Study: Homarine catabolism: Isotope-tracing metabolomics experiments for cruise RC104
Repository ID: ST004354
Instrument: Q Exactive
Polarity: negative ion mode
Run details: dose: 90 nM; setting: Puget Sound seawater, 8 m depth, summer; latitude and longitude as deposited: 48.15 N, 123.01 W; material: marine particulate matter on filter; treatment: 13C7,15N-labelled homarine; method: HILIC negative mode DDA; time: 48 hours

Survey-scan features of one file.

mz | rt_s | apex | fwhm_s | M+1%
87.007 | 623 | 4.8e4 | 70 | -
96.975 | 623 | 4.5e4 | 34 | -
61.036 | 623 | 3.6e4 | 22 | -
306.088 | 623 | 3.4e4 | 15 | -
96.986 | 623 | 2.5e4 | 20 | -
133.051 | 623 | 2.3e4 | 9 | -
96.008 | 623 | 2.2e4 | 9 | -
165.024 | 623 | 1.7e4 | 17 | -
270.111 | 624 | 5.4e4 | 17 | -
95.984 | 624 | 2.4e4 | 28 | -
460.992 | 624 | 2.2e4 | 39 | -
61.026 | 624 | 1.5e4 | 7 | -
308.085 | 625 | 2.7e4 | 9 | -
110.915 | 625 | 2.4e4 | 21 | -
111.019 | 625 | 2.1e4 | 11 | -
234.134 | 625 | 1.6e4 | 17 | -
144.969 | 627 | 7.7e4 | 33 | -
68.013 | 627 | 4.0e4 | 9 | -
171.076 | 627 | 2.9e4 | 13 | -
65.997 | 627 | 2.6e4 | 16 | -
172.027 | 627 | 2.0e4 | 7 | -
61.998 | 627 | 1.8e4 | 14 | -
108.019 | 627 | 1.7e4 | 13 | -
69.008 | 627 | 1.7e4 | 14 | -
171.003 | 627 | 1.5e4 | 41 | -
104.024 | 627 | 1.3e4 | 8 | -
99.018 | 627 | 1.3e4 | 10 | -
136.032 | 627 | 1.2e4 | 21 | -
195.975 | 628 | 1.0e5 | 26 | -
123.948 | 628 | 9.4e4 | 34 | -
116.003 | 628 | 7.5e4 | 19 | -
193.978 | 628 | 7.2e4 | 25 | -
464.986 | 628 | 3.0e4 | 20 | -
301.982 | 628 | 2.6e4 | 32 | -
303.979 | 628 | 2.1e4 | 24 | -
250.976 | 628 | 1.9e4 | 26 | -
466.983 | 628 | 1.2e4 | 17 | -
118.000 | 629 | 6.7e4 | 42 | -
106.921 | 629 | 6.4e4 | 25 | -
91.965 | 629 | 3.4e4 | 35 | -
